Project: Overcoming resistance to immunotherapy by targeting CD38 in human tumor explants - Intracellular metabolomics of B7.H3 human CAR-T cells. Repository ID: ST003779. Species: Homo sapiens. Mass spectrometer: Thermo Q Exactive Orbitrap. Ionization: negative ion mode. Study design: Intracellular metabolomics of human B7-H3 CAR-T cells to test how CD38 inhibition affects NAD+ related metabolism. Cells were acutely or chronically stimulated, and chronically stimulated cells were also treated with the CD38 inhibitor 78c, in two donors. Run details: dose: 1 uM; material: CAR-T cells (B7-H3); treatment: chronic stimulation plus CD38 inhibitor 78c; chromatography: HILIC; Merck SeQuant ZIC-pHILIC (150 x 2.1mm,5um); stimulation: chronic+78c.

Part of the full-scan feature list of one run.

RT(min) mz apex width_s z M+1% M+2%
0.45 184.063 2.5e5 7 - - -
0.45 114.019 2.5e5 5 - - -
0.45 162.031 2.5e5 8 - - -
0.45 137.047 2.4e5 6 - - -
0.45 135.031 2.4e5 8 - - -
0.45 204.089 2.3e5 7 - - -
0.45 135.056 2.3e5 7 - - -
0.45 188.058 2.3e5 7 - - -
0.45 112.015 2.3e5 5 - - -
0.45 153.030 2.3e5 6 - - -
0.45 146.072 2.3e5 8 - - -
0.45 112.040 2.3e5 5 - - -
0.45 98.036 2.2e5 8 - - -
0.45 135.020 2.2e5 8 - - -
0.45 180.078 2.2e5 10 - - -
0.45 147.031 2.2e5 7 - - -
0.45 84.020 2.2e5 11 - - -
0.45 217.073 2.2e5 10 - - -
0.45 203.057 2.1e5 8 - - -
0.45 180.041 2.1e5 7 - - -
0.45 174.078 2.1e5 7 - - -
0.45 207.089 2.1e5 10 - - -
0.45 241.084 2.1e5 5 - - -
0.45 94.030 2.1e5 6 - - -
0.45 112.051 2.1e5 11 - - -
0.45 165.078 2.1e5 8 - - -
0.45 115.051 2.0e5 5 - - -
0.45 139.015 2.0e5 5 - - -
0.45 164.083 2.0e5 5 - - -
0.45 203.094 2.0e5 13 - - -
0.45 200.058 2.0e5 8 - - -
0.45 141.030 2.0e5 8 - - -
0.45 100.004 1.9e5 6 - - -
0.45 149.035 1.9e5 13 - - -
0.45 112.004 1.9e5 6 - - -
0.45 191.094 1.9e5 12 - - -
0.45 221.068 1.9e5 10 - - -
0.45 212.094 1.8e5 8 - - -
0.45 220.084 1.8e5 10 - - -
0.45 176.058 1.8e5 12 - - -
0.45 229.084 1.8e5 5 - - -
0.45 94.041 1.7e5 10 - - -
0.45 219.088 1.7e5 6 - - -
0.45 161.083 1.7e5 5 - - -
0.45 185.083 1.7e5 8 - - -
0.45 174.067 1.7e5 8 - - -
0.45 218.104 1.7e5 10 - - -
0.45 243.100 1.6e5 17 - - -
0.65 132.057 7.1e5 4 - - -
0.65 148.051 5.2e5 10 - - -
0.65 121.052 4.4e5 5 - - -
0.65 175.062 3.4e5 10 - - -
0.65 130.041 2.5e5 5 - - -
0.65 149.047 1.7e5 10 - - -
0.73 132.057 1.3e6 5 - - -
0.73 145.052 8.6e5 5 - - -
0.73 121.052 6.5e5 5 - - -
0.73 171.067 6.4e5 10 - - -
0.73 157.052 5.6e5 5 - - -
0.73 163.062 5.4e5 10 - - -
0.73 130.041 5.0e5 5 - - -
0.73 133.052 5.0e5 5 - - -
0.73 118.041 4.1e5 5 - - -
0.73 159.067 3.8e5 5 - - -
0.73 186.078 2.8e5 5 - - -
0.73 162.067 2.7e5 5 - - -
0.73 177.078 2.5e5 5 - - -
0.73 202.073 2.4e5 10 - - -
0.73 189.078 2.3e5 10 - - -
0.73 200.094 2.2e5 5 - - -
0.73 210.078 1.9e5 10 - - -
0.73 173.083 1.8e5 12 - - -
0.73 144.057 1.7e5 7 - - -
0.73 225.089 1.7e5 12 - - -
0.82 132.057 4.6e5 5 - - -
0.92 149.047 1.4e6 5 - - -
0.92 189.078 1.4e6 5 - - -
0.92 161.047 1.4e6 5 - - -
0.92 125.036 1.4e6 5 - - -
0.92 107.025 1.4e6 5 - - -
0.92 108.020 1.3e6 5 - - -
0.92 177.078 1.3e6 5 - - -
0.92 179.057 1.3e6 6 - - -
0.92 119.025 1.3e6 5 - - -
0.92 121.041 1.2e6 5 - - -
0.92 202.073 1.2e6 5 - - -
0.92 164.047 1.2e6 5 - - -
0.92 123.056 1.2e6 5 - - -
0.92 187.062 1.2e6 5 - - -
0.92 137.036 1.1e6 5 - - -
0.92 186.078 1.1e6 5 - - -
0.92 232.925 1.1e6 5 - - -
0.92 95.025 1.1e6 5 - - -
0.92 111.020 1.1e6 5 - - -
0.92 166.062 1.1e6 5 - - -
0.92 105.046 1.1e6 5 - - -
0.92 160.052 1.0e6 5 - - -
0.92 152.047 1.0e6 5 - - -
0.92 172.063 1.0e6 5 - - -
0.92 82.041 9.7e5 5 - - -
0.92 173.047 9.7e5 5 - - -
0.92 110.036 9.7e5 5 - - -
0.92 138.067 9.6e5 5 - - -
0.92 135.068 9.4e5 7 - - -
0.92 216.089 9.2e5 5 - - -
0.92 146.036 9.0e5 5 - - -
0.92 123.020 8.8e5 5 - - -
0.92 214.073 8.7e5 5 - - -
0.92 120.020 8.6e5 5 - - -
0.92 173.083 8.5e5 5 - - -
0.92 150.031 8.5e5 5 - - -
0.92 198.078 8.5e5 5 - - -
0.92 200.094 8.2e5 5 - - -
0.92 146.072 8.1e5 5 - - -
0.92 190.073 7.9e5 5 - - -
0.92 191.057 7.9e5 5 - - -
0.92 178.062 7.8e5 6 - - -
0.92 140.047 7.7e5 7 - - -
0.92 144.057 7.7e5 5 - - -
0.92 205.073 7.5e5 6 - - -
0.92 92.025 7.5e5 5 - - -
0.92 113.036 7.4e5 5 - - -
0.92 138.031 7.3e5 5 - - -
0.92 97.041 7.2e5 5 - - -
0.92 225.089 7.2e5 5 - - -
0.92 184.063 7.2e5 5 - - -
0.92 193.073 7.1e5 6 - - -
0.92 133.041 7.1e5 5 - - -
0.92 201.078 7.0e5 5 - - -
0.92 158.047 7.0e5 5 - - -
0.92 98.025 6.7e5 5 - - -
0.92 160.063 6.7e5 7 - - -
0.92 188.058 6.6e5 5 - - -
0.92 81.046 6.6e5 5 - - -
0.92 151.051 6.3e5 5 - - -
0.92 176.047 6.2e5 5 - - -
0.92 228.089 6.1e5 6 - - -
0.92 174.067 6.1e5 6 - - -
0.92 135.056 6.0e5 5 - - -
0.92 139.051 6.0e5 5 - - -
0.92 111.056 5.9e5 5 - - -
0.92 177.042 5.9e5 5 - - -
0.92 135.020 5.7e5 5 - - -
0.92 162.031 5.6e5 5 - - -
0.92 127.051 5.6e5 5 - - -
0.92 135.031 5.6e5 5 - - -
0.92 126.031 5.5e5 6 - - -
0.92 108.057 5.5e5 5 - - -
0.92 134.072 5.5e5 5 - - -
0.92 147.031 5.4e5 5 - - -
0.92 99.020 5.4e5 5 - - -
0.92 159.031 5.4e5 5 - - -
0.92 174.078 5.3e5 6 - - -
0.92 116.025 5.3e5 5 - - -
0.92 185.083 5.2e5 5 - - -
0.92 203.057 5.1e5 5 - - -
0.92 217.073 5.1e5 7 - - -
0.92 191.094 5.1e5 7 - - -
0.92 210.078 4.9e5 5 - - -
0.92 158.036 4.9e5 5 - - -
0.92 165.041 4.9e5 5 - - -
0.92 200.058 4.8e5 5 - - -
0.92 117.021 4.7e5 5 - - -
0.92 149.036 4.7e5 6 - - -
0.92 255.100 4.7e5 7 - - -
0.92 137.047 4.6e5 6 - - -
0.92 161.083 4.6e5 7 - - -
0.92 213.089 4.5e5 6 - - -
0.92 241.084 4.4e5 6 - - -
0.92 199.062 4.3e5 5 - - -
0.92 164.083 4.2e5 6 - - -
0.92 212.094 4.1e5 6 - - -
0.92 162.078 4.1e5 7 - - -
0.92 230.068 4.0e5 7 - - -
0.92 180.041 4.0e5 8 - - -
0.92 167.057 4.0e5 5 - - -
0.92 183.067 4.0e5 6 - - -
0.92 112.040 4.0e5 5 - - -
0.92 136.015 3.9e5 5 - - -
0.92 153.031 3.9e5 5 - - -
0.92 143.036 3.8e5 10 - - -
0.92 96.009 3.8e5 5 - - -
0.92 196.063 3.8e5 5 - - -
0.92 226.073 3.7e5 5 - - -
0.92 189.042 3.7e5 5 - - -
0.92 223.074 3.7e5 5 - - -
0.92 190.062 3.6e5 5 - - -
0.92 185.047 3.6e5 5 - - -
0.92 90.010 3.4e5 5 - - -
0.92 211.074 3.4e5 6 - - -
0.92 155.036 3.3e5 5 - - -
0.92 172.052 3.3e5 5 - - -
0.92 215.105 3.3e5 8 - - -
0.92 114.020 3.2e5 5 - - -
0.92 110.025 3.2e5 5 - - -
0.92 139.015 3.1e5 5 - - -
0.92 188.094 3.1e5 5 - - -
0.92 239.105 3.0e5 8 - - -
0.92 112.015 2.9e5 5 - - -
0.92 215.057 2.9e5 5 - - -
0.92 174.042 2.9e5 6 - - -
0.92 169.052 2.8e5 6 - - -
0.92 212.058 2.8e5 5 - - -
0.92 242.104 2.8e5 5 - - -
0.92 126.020 2.7e5 5 - - -
0.92 310.902 2.7e5 7 - - -
0.92 292.891 2.6e5 5 - - -
0.92 182.047 2.6e5 5 - - -
0.92 82.030 2.6e5 5 - - -
0.92 151.026 2.5e5 8 - - -
0.92 219.052 2.5e5 6 - - -
0.92 127.015 2.4e5 6 - - -
0.92 94.030 2.4e5 6 - - -
0.92 216.053 2.3e5 7 - - -
0.92 242.068 2.3e5 7 - - -
0.92 100.004 2.3e5 7 - - -
0.92 213.078 2.3e5 6 - - -
0.92 112.004 2.2e5 7 - - -
0.92 208.073 2.2e5 5 - - -
0.92 178.026 2.1e5 5 - - -
0.92 174.031 2.1e5 5 - - -
0.92 201.042 2.1e5 5 - - -
0.92 115.051 2.1e5 5 - - -
0.92 136.999 2.0e5 71 - - -
0.92 229.073 2.0e5 5 - - -
0.92 186.042 1.9e5 5 - - -
0.92 100.040 1.8e5 5 - - -
0.92 204.041 1.7e5 10 - - -
0.92 205.037 1.7e5 6 - - -
1.06 109.041 1.4e6 5 1 10 -
1.06 145.052 1.3e6 5 - - -
1.06 148.051 1.3e6 5 - - -
1.06 134.036 1.2e6 5 1 5 -
1.06 122.036 1.2e6 5 - - -
1.06 163.062 1.1e6 5 - - -
1.06 136.051 9.1e5 5 - - -
1.06 121.052 8.6e5 5 - - -
1.06 118.041 8.3e5 5 - - -
1.06 133.052 8.1e5 5 - - -
1.06 175.062 7.7e5 5 - - -
1.06 171.067 7.1e5 5 - - -
1.06 120.057 6.9e5 5 - - -
1.06 157.052 6.8e5 5 - - -
1.06 119.025 6.2e5 5 - - -
1.06 130.041 5.9e5 5 - - -
1.06 162.067 5.7e5 5 - - -
1.06 147.067 5.7e5 5 - - -
1.06 232.924 5.5e5 5 - - -
1.06 150.067 5.4e5 5 - - -
1.06 124.051 5.3e5 5 - - -
1.06 164.046 5.2e5 5 - - -
1.06 189.078 5.1e5 5 - - -
1.06 160.051 5.0e5 5 - - -
1.06 137.035 5.0e5 5 - - -
1.06 161.047 4.8e5 5 - - -
1.06 187.062 4.8e5 5 - - -
1.06 159.067 4.8e5 5 - - -
1.06 149.047 4.8e5 5 - - -
1.06 202.073 4.7e5 5 - - -
1.06 121.041 4.7e5 5 - - -
1.06 173.047 4.7e5 5 - - -
1.06 177.078 4.4e5 5 - - -
1.06 105.046 4.3e5 5 - - -
1.06 166.062 4.2e5 5 - - -
1.06 179.057 4.2e5 5 - - -
1.06 172.063 4.2e5 5 - - -
1.06 191.057 4.1e5 5 - - -
1.06 146.036 4.0e5 5 - - -
1.06 152.046 4.0e5 5 - - -
1.06 133.041 4.0e5 5 - - -
1.06 150.031 4.0e5 5 - - -
1.06 186.078 3.9e5 5 - - -
1.06 123.020 3.8e5 5 - - -
1.06 178.062 3.8e5 6 - - -
1.06 216.089 3.8e5 5 - - -
1.06 214.073 3.7e5 5 - - -
1.06 125.035 3.6e5 5 - - -
1.06 176.046 3.5e5 5 - - -
1.06 107.025 3.4e5 5 - - -
1.06 146.072 3.4e5 7 - - -
1.06 203.057 3.1e5 5 - - -
1.06 135.067 3.1e5 6 - - -
1.06 190.073 3.0e5 5 - - -
1.06 201.078 3.0e5 5 - - -
1.06 228.089 3.0e5 5 - - -
1.06 149.035 2.9e5 5 - - -
1.06 144.057 2.8e5 5 - - -
1.06 138.067 2.8e5 5 - - -
1.06 173.083 2.8e5 5 - - -
1.06 217.073 2.7e5 6 - - -
1.06 138.031 2.7e5 5 - - -
1.06 188.058 2.7e5 5 - - -
1.06 198.078 2.6e5 5 - - -
1.06 177.042 2.6e5 5 - - -
1.06 151.051 2.5e5 5 - - -
1.06 190.062 2.5e5 8 - - -
1.06 135.056 2.5e5 6 - - -
1.06 139.051 2.4e5 6 - - -
1.06 135.020 2.4e5 5 - - -
1.06 200.058 2.3e5 5 - - -
1.06 189.042 2.3e5 5 - - -
1.06 230.068 2.3e5 7 - - -
1.06 108.057 2.2e5 5 - - -
1.06 174.067 2.2e5 6 - - -
1.06 184.063 2.2e5 5 - - -
1.06 203.094 2.2e5 7 - - -
1.06 199.062 2.1e5 5 - - -
1.06 200.094 2.1e5 6 - - -
1.06 172.051 2.0e5 5 - - -
1.06 140.046 2.0e5 7 - - -
1.06 241.084 2.0e5 7 - - -
1.06 255.100 2.0e5 7 - - -
1.06 226.073 1.9e5 5 - - -
1.06 116.025 1.9e5 5 - - -
1.06 147.031 1.9e5 5 - - -
1.06 153.030 1.9e5 5 - - -
1.06 176.058 1.9e5 5 - - -
1.06 225.089 1.9e5 5 - - -
1.06 174.078 1.9e5 7 - - -
1.06 126.031 1.9e5 7 - - -
1.06 160.063 1.9e5 6 - - -
1.06 213.089 1.9e5 8 - - -
1.06 210.078 1.8e5 5 - - -
1.06 212.094 1.7e5 6 - - -
1.06 117.021 1.7e5 6 - - -
1.06 165.078 1.7e5 5 - - -
1.20 132.057 1.4e6 5 - - -
1.20 145.052 1.1e6 5 - - -
1.20 121.052 8.0e5 5 - - -
1.20 171.067 7.3e5 5 - - -
1.20 163.062 7.0e5 5 - - -
1.20 148.051 6.3e5 5 - - -
1.20 157.052 5.7e5 6 - - -
1.20 133.052 5.0e5 6 - - -
1.20 130.041 4.5e5 6 - - -
1.20 136.051 4.4e5 5 - - -
1.20 159.067 4.4e5 5 - - -
1.20 118.041 4.2e5 5 - - -
1.20 175.062 4.0e5 5 - - -
1.20 147.067 3.4e5 5 - - -
1.20 186.078 3.0e5 6 - - -
1.20 177.078 2.8e5 5 - - -
1.20 189.078 2.7e5 5 - - -
1.20 150.067 2.6e5 5 - - -
1.20 200.094 2.5e5 5 - - -
1.20 198.078 2.5e5 6 - - -
1.20 172.063 2.4e5 6 - - -
1.20 202.073 2.4e5 5 - - -
1.20 162.067 2.4e5 5 - - -
1.20 135.067 2.2e5 5 - - -
1.20 173.083 2.1e5 5 - - -
1.20 149.047 2.1e5 5 - - -
1.20 225.089 2.1e5 5 - - -
1.20 144.057 2.0e5 5 - - -
1.20 214.073 1.9e5 6 - - -
1.20 146.072 1.8e5 5 - - -
1.20 216.089 1.8e5 5 - - -
1.20 210.078 1.7e5 6 - - -
1.24 76.970 1.3e6 44 - - -
1.50 125.036 1.0e6 5 - - -
1.50 166.062 9.1e5 5 - - -
1.50 138.067 8.0e5 5 - - -
1.50 111.020 7.8e5 5 - - -
1.50 91.030 7.2e5 5 - - -
1.50 188.058 6.4e5 5 - - -
1.50 95.025 5.6e5 5 - - -
1.50 113.036 4.9e5 5 - - -
1.50 97.041 4.5e5 5 - - -
1.50 134.072 4.4e5 7 - - -
1.50 147.020 1.7e5 4 - - -
1.54 465.304 3.5e5 10 - - -
1.54 745.504 2.8e5 14 - - -
1.56 773.537 7.1e5 13 - - -
1.56 884.541 5.2e5 14 - - -
1.56 834.531 4.9e5 16 - - -
1.56 911.568 4.2e5 13 - - -
1.56 836.548 3.7e5 15 - - -
1.56 720.499 2.7e5 18 - - -
1.56 771.521 2.3e5 10 - - -
1.56 913.582 2.0e5 14 - - -
1.56 910.555 1.7e5 15 - - -
1.58 159.067 1.4e6 8 - - -
1.58 202.073 1.4e6 10 - - -
1.58 189.078 1.4e6 8 - - -
1.58 120.056 1.4e6 8 - - -
1.58 147.067 1.3e6 8 - - -
1.58 162.067 1.3e6 10 - - -
1.58 161.047 1.3e6 5 - - -
1.58 124.051 1.3e6 8 - - -
1.58 130.041 1.2e6 8 - - -
1.58 107.025 1.2e6 5 - - -
1.58 83.025 1.2e6 9 - - -
1.58 149.047 1.2e6 8 - - -
1.58 125.035 1.2e6 9 - - -
1.58 177.078 1.1e6 10 - - -
1.58 119.025 1.1e6 8 - - -
1.58 121.040 1.1e6 10 - - -
1.58 216.089 1.1e6 8 - - -
1.58 108.020 1.0e6 8 - - -
1.58 187.062 1.0e6 8 - - -
